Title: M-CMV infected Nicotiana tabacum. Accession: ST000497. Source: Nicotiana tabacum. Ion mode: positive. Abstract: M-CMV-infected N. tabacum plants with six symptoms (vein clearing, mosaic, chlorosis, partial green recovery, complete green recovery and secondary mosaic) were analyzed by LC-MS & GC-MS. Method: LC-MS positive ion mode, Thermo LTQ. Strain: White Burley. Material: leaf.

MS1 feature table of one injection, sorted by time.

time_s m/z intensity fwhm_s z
92 290.9 1.5e4 3 -
93 207.3 2.0e4 3 -
93 370.4 1.6e4 3 -
93 367.2 1.4e4 3 -
93 82.2 1.4e4 4 -
93 390.8 1.4e4 3 -
94 680.3 3.3e4 1 -
94 262.3 3.2e4 2 -
94 409.8 2.5e4 3 -
94 285.2 2.0e4 2 -
94 154.1 1.9e4 3 -
94 236.0 2.8e4 7 -
94 229.3 2.2e4 2 -
94 314.2 1.5e4 2 -
95 302.2 2.0e4 2 -
95 288.2 2.0e4 3 -
95 325.0 1.9e4 6 -
95 301.3 1.4e4 8 -
95 324.2 1.4e4 6 -
95 446.1 4.7e4 2 1
95 375.2 3.2e4 2 1
95 252.1 2.6e4 2 -
95 235.2 2.0e4 5 -
95 228.1 1.9e4 2 -
95 105.2 2.2e4 3 -
95 515.5 1.9e4 2 1
96 152.1 4.6e4 2 -
96 294.2 2.3e4 2 -
96 94.2 2.0e4 10 -
96 319.2 1.9e4 2 -
96 209.3 1.9e4 5 -
96 348.2 1.7e4 3 -
96 317.2 1.6e4 2 -
96 259.2 1.5e4 2 -
96 257.2 3.2e4 2 -
96 146.1 2.1e4 9 -
97 122.1 4.5e4 2 -
97 328.0 2.7e4 2 -
97 239.2 1.4e4 3 -
97 242.2 1.3e4 4 -
98 189.1 2.7e4 2 -
98 296.1 2.1e4 3 -
98 233.2 1.3e4 6 -
98 303.4 3.3e4 3 -
98 295.3 2.7e4 6 -
99 240.2 5.9e4 2 -
99 124.0 4.6e4 10 -
99 84.0 5.9e4 10 -
99 280.1 4.5e4 11 -
99 226.1 2.6e4 2 -
99 374.3 1.8e4 2 -
99 268.1 1.4e4 4 -
99 230.1 3.1e4 2 -
100 262.2 2.6e4 2 -
100 191.1 2.5e4 2 -
100 221.2 3.4e4 2 -
100 249.2 1.8e4 2 -
100 267.2 1.3e4 3 -
100 371.2 2.1e4 2 1
100 324.6 1.4e4 3 -
101 320.0 5.0e4 2 1
101 275.2 2.8e4 2 -
101 361.4 2.1e4 2 1
101 328.1 7.2e4 2 1
101 333.2 1.4e4 2 -
102 234.0 4.3e4 2 -
102 156.1 1.9e4 2 -
102 179.2 1.4e4 9 -
102 121.0 1.3e4 21 -
102 375.4 3.1e4 2 1
102 190.1 2.0e4 10 -
102 284.2 1.7e4 3 -
102 285.2 1.4e4 3 -
103 356.2 1.7e4 2 -
103 238.0 6.1e4 3 -
103 326.1 2.4e4 3 -
104 119.7 6.5e4 2 -
104 213.0 5.5e4 2 -
104 210.0 4.5e4 21 -
104 174.9 2.5e4 3 -
104 459.0 2.4e4 3 1
104 456.9 1.5e4 2 -
104 258.1 1.5e4 6 -
104 483.6 1.3e4 3 1
104 162.1 3.1e4 5 -
104 160.2 2.9e4 15 -
104 358.1 2.4e4 2 -
104 218.2 1.4e4 4 -
104 494.6 6.9e4 2 -
104 366.1 5.5e4 4 1
104 400.3 2.1e4 2 -
105 317.3 4.4e4 2 -
105 352.2 3.6e4 3 1
105 373.2 3.1e4 3 -
105 148.0 3.0e4 20 -
105 322.3 2.9e4 3 -
105 383.3 2.9e4 1 1
105 230.2 2.0e4 2 -
105 392.1 3.5e4 2 1
106 262.0 5.9e4 2 -
106 443.4 4.1e4 2 1
106 406.5 2.9e4 2 -
106 281.3 2.5e4 1 -
106 807.6 1.6e4 3 1
106 287.1 3.0e4 5 -
106 286.2 2.7e4 3 -
106 275.2 2.4e4 2 -
106 200.1 2.4e4 11 -
106 465.5 1.9e4 2 -
106 340.2 1.6e4 2 -
107 269.3 2.0e4 3 -
107 232.1 1.4e4 10 -
107 209.2 4.4e4 2 -
107 243.2 2.9e4 3 -
107 303.5 1.9e4 5 -
107 365.4 1.6e4 6 -
108 321.2 5.2e4 2 -
108 318.2 3.2e4 2 -
108 296.2 1.5e4 4 -
108 224.1 1.8e4 8 -
109 242.1 5.1e4 4 -
109 461.1 3.6e4 1 1
109 236.2 3.1e4 4 -
109 307.2 2.9e4 3 -
109 190.1 2.8e4 3 -
109 395.0 2.6e4 5 -
109 319.1 2.2e4 3 -
109 128.1 1.5e4 2 -
109 492.1 1.5e4 2 1
109 184.1 4.8e4 2 -
109 465.4 3.5e4 2 1
109 407.1 1.5e4 3 -
110 114.1 2.2e4 5 -
111 374.2 5.8e4 2 1
111 335.3 1.9e4 2 -
111 201.0 5.4e4 2 -
111 165.0 2.2e4 10 -
111 404.4 1.5e4 2 -
111 369.3 1.5e4 5 -
111 82.3 1.4e4 6 -
111 452.2 2.6e4 3 1
111 464.4 2.2e4 2 -
111 821.7 2.0e4 3 1
111 419.7 1.9e4 3 -
111 122.0 1.6e4 3 -
112 645.6 3.3e4 3 1
112 282.1 3.2e4 2 -
112 411.3 2.1e4 3 1
112 322.6 2.0e4 3 -
112 420.4 1.4e4 3 1
112 185.1 7.5e4 2 -
112 364.1 5.6e4 3 1
112 177.1 1.7e4 3 -
113 298.2 7.5e4 2 1
113 303.4 3.8e4 5 -
113 745.7 2.0e4 2 1
113 333.3 1.4e4 2 -
113 382.2 1.6e4 2 1
113 288.1 1.6e4 9 -
113 219.2 1.3e4 4 -
114 481.5 2.0e4 2 1
114 284.2 1.9e4 3 -
114 400.3 2.4e4 2 -
114 451.1 2.1e4 3 -
114 257.1 1.4e4 3 -
114 436.2 1.4e4 2 -
114 258.1 1.3e4 5 -
114 302.3 7.4e4 2 -
114 246.1 3.3e4 3 -
114 452.0 3.0e4 2 1
114 743.1 2.4e4 2 1
114 790.6 1.8e4 2 -
114 449.9 1.6e4 2 -
114 446.2 1.6e4 3 1
114 536.2 1.6e4 6 -
114 367.1 1.5e4 2 -
114 564.2 1.3e4 2 -
115 342.4 4.0e4 2 -
115 247.1 3.8e4 2 1
115 305.2 2.6e4 10 -
115 450.8 2.4e4 2 -
115 289.2 1.7e4 6 -
115 338.0 5.7e4 1 -
115 337.1 4.9e4 1 -
115 485.6 4.8e4 2 -
115 170.2 4.3e4 2 -
115 251.3 3.9e4 2 -
115 336.0 2.3e4 2 -
115 193.1 1.9e4 2 -
115 521.2 1.8e4 2 -
115 250.2 1.9e4 5 -
115 435.2 1.7e4 3 -
116 443.9 5.7e4 2 -
116 714.0 4.0e4 3 -
116 353.0 3.0e4 2 -
116 297.0 2.7e4 3 -
116 432.2 2.5e4 2 -
116 445.2 2.3e4 3 -
116 392.2 2.2e4 3 -
116 430.1 2.0e4 2 -
116 249.1 1.9e4 2 -
116 549.3 1.6e4 3 -
116 433.0 1.4e4 3 -
116 443.2 1.3e4 3 -
116 225.2 6.2e4 3 -
116 270.1 2.6e4 3 -
116 418.1 2.5e4 2 -
116 298.1 2.5e4 3 -
116 226.1 1.8e4 3 -
116 359.3 1.4e4 2 -
117 100.0 5.0e4 3 -
117 419.3 1.8e4 3 -
117 322.4 1.7e4 5 -
117 139.1 1.5e4 42 -
117 316.1 1.5e4 3 -
117 284.1 2.0e4 3 -
118 324.1 3.7e4 3 -
118 235.1 1.9e4 4 -
118 134.0 1.4e4 5 -
119 162.1 2.4e4 22 -
119 129.1 1.5e4 3 -
119 659.6 4.5e4 3 1
119 138.1 3.6e4 2 -
119 361.3 2.5e4 2 -
119 309.2 1.6e4 5 -
119 294.5 1.6e4 4 -
119 80.2 1.5e4 2 -
119 237.1 1.4e4 3 -
119 219.2 4.6e4 2 -
119 408.3 1.4e4 2 -
120 339.2 3.1e4 2 -
120 228.1 1.9e4 5 -
120 105.1 5.2e4 4 -
120 153.8 4.5e4 2 -
120 333.5 1.9e4 3 -
120 438.0 1.5e4 3 -
120 272.1 1.3e4 3 -
121 206.1 4.4e4 5 -
121 182.1 4.3e4 7 -
121 386.2 1.9e4 4 -
121 512.1 1.7e4 3 1
121 485.9 1.3e4 2 -
122 353.3 2.7e4 2 1
122 316.1 2.3e4 2 -
122 399.4 1.7e4 4 -
122 627.6 7.0e4 2 1
122 256.0 1.9e4 6 -
122 322.4 1.5e4 3 -
122 212.0 7.0e4 2 -
122 92.1 2.4e4 15 -
122 413.6 2.2e4 3 -
122 322.8 1.7e4 3 -
123 203.1 3.1e4 3 -
123 325.2 1.5e4 3 -
124 178.1 7.2e4 6 -
124 320.2 4.6e4 2 1
124 188.0 3.3e4 2 -
124 268.2 2.1e4 2 -
124 158.1 2.0e4 4 -
124 486.5 1.3e4 3 1
124 449.3 3.3e4 2 1
124 179.2 2.1e4 8 -
124 335.2 1.9e4 2 -
125 465.4 2.1e4 3 -
125 233.2 1.7e4 6 -
125 218.1 4.3e4 2 -
125 189.1 1.8e4 7 -
125 100.0 1.6e4 8 -
125 306.2 1.6e4 2 -
125 175.0 1.9e4 3 -
125 474.4 1.7e4 3 -
126 341.0 6.3e4 2 -
126 204.1 4.2e4 32 -
126 346.2 3.6e4 2 1
126 238.1 2.7e4 2 -
126 409.5 2.7e4 2 -
126 140.1 2.5e4 2 -
126 307.1 2.4e4 2 -
126 310.2 2.4e4 3 -
126 438.8 1.8e4 2 -
126 355.2 1.7e4 2 -
126 241.2 1.3e4 2 -
126 234.1 7.5e4 2 -
127 319.3 4.0e4 3 -
127 261.2 1.9e4 2 -
128 282.2 1.4e4 2 -
128 296.0 6.7e4 3 1
128 684.5 1.6e4 2 -
128 388.2 1.4e4 3 -
128 332.2 5.9e4 2 1
128 201.0 2.9e4 8 -
128 385.6 2.1e4 2 -
128 358.4 1.6e4 2 -
128 214.2 1.5e4 4 -
129 359.0 6.9e4 2 1
129 364.2 3.8e4 2 1
129 257.1 3.8e4 2 -
129 235.1 3.0e4 2 -
129 342.1 2.5e4 2 -
129 565.4 1.8e4 2 -
129 212.1 4.7e4 2 -
129 230.1 3.2e4 2 -
129 355.1 3.2e4 2 1
129 364.4 3.2e4 3 1
129 213.0 2.6e4 6 -
130 369.9 4.0e4 2 1
130 371.9 3.8e4 2 1
130 377.4 1.4e4 2 -
130 247.1 1.9e4 3 -
131 497.4 1.5e4 2 1
131 208.1 1.4e4 11 -
131 131.1 1.3e4 12 -
131 84.0 6.2e4 40 -
131 173.1 2.7e4 5 -
131 306.2 2.6e4 2 -
131 224.2 1.6e4 14 -
131 121.1 1.4e4 12 -
132 130.1 2.3e4 5 -
132 244.2 1.5e4 3 -
132 253.2 1.5e4 3 -
133 387.4 4.2e4 3 -
133 374.0 1.6e4 3 -
133 177.1 1.6e4 3 -
133 351.4 2.1e4 4 -
133 157.1 1.9e4 14 -
133 334.2 1.3e4 2 -
134 303.4 4.1e4 2 -
134 158.2 3.1e4 2 -
134 455.3 2.0e4 2 -
134 330.2 1.7e4 3 -
134 306.2 7.4e4 2 -
134 300.4 7.4e4 2 -
134 322.9 4.5e4 2 -
134 450.1 2.8e4 2 1
134 599.5 2.1e4 2 1
134 483.3 1.9e4 2 -
134 322.1 1.8e4 2 -
134 328.2 1.5e4 2 -
135 307.2 6.3e4 2 1
135 301.2 3.0e4 8 -
135 423.5 2.9e4 4 -
135 363.1 1.6e4 2 1
135 438.3 3.9e4 2 -
135 439.2 3.7e4 1 -
135 367.3 2.7e4 2 -
135 505.2 2.2e4 1 1
135 316.3 1.6e4 2 -
136 232.2 7.1e4 2 1
136 441.1 5.7e4 2 1
136 554.1 3.9e4 1 1
136 369.4 2.5e4 2 -
136 440.2 2.4e4 2 -
136 82.3 2.2e4 5 -
136 340.9 2.1e4 2 -
136 361.3 1.7e4 2 -
136 489.2 1.3e4 2 -
136 487.6 4.2e4 3 -
136 890.3 3.8e4 2 1
136 681.3 2.7e4 2 1
136 283.0 2.2e4 2 -
136 495.9 1.7e4 3 -
136 293.4 1.6e4 4 -
136 518.9 1.6e4 3 -
136 416.4 1.4e4 3 -
136 486.7 3.7e4 10 -
136 495.5 1.5e4 5 -
137 294.1 2.1e4 4 -
137 231.3 1.9e4 4 -
137 503.3 1.9e4 7 -
137 413.2 5.0e4 2 -
137 483.1 2.5e4 2 -
137 134.1 2.3e4 5 -
137 290.3 1.7e4 2 -
137 366.3 1.6e4 2 -
137 385.3 1.5e4 2 1
137 227.2 7.2e4 2 -
137 289.2 1.7e4 2 -
137 480.0 1.6e4 2 -
138 284.1 3.0e4 2 -
138 502.6 2.6e4 8 -
138 342.1 2.1e4 2 -
138 298.2 6.1e4 3 1
138 356.2 1.6e4 2 -
139 256.1 7.8e4 2 1
139 303.5 3.0e4 4 -
139 338.2 2.8e4 2 -
139 253.0 2.3e4 2 -
139 265.3 3.5e4 2 -
139 236.1 2.0e4 5 -
139 383.0 1.4e4 4 -
140 281.2 1.8e4 4 -
140 456.3 1.4e4 3 1
140 545.1 7.5e4 2 1
140 193.2 2.1e4 4 -
140 550.4 1.5e4 2 1
141 351.3 7.7e4 2 1
141 295.2 6.7e4 2 -
141 312.2 3.9e4 3 1
141 301.3 2.9e4 3 -
141 352.2 2.1e4 4 -
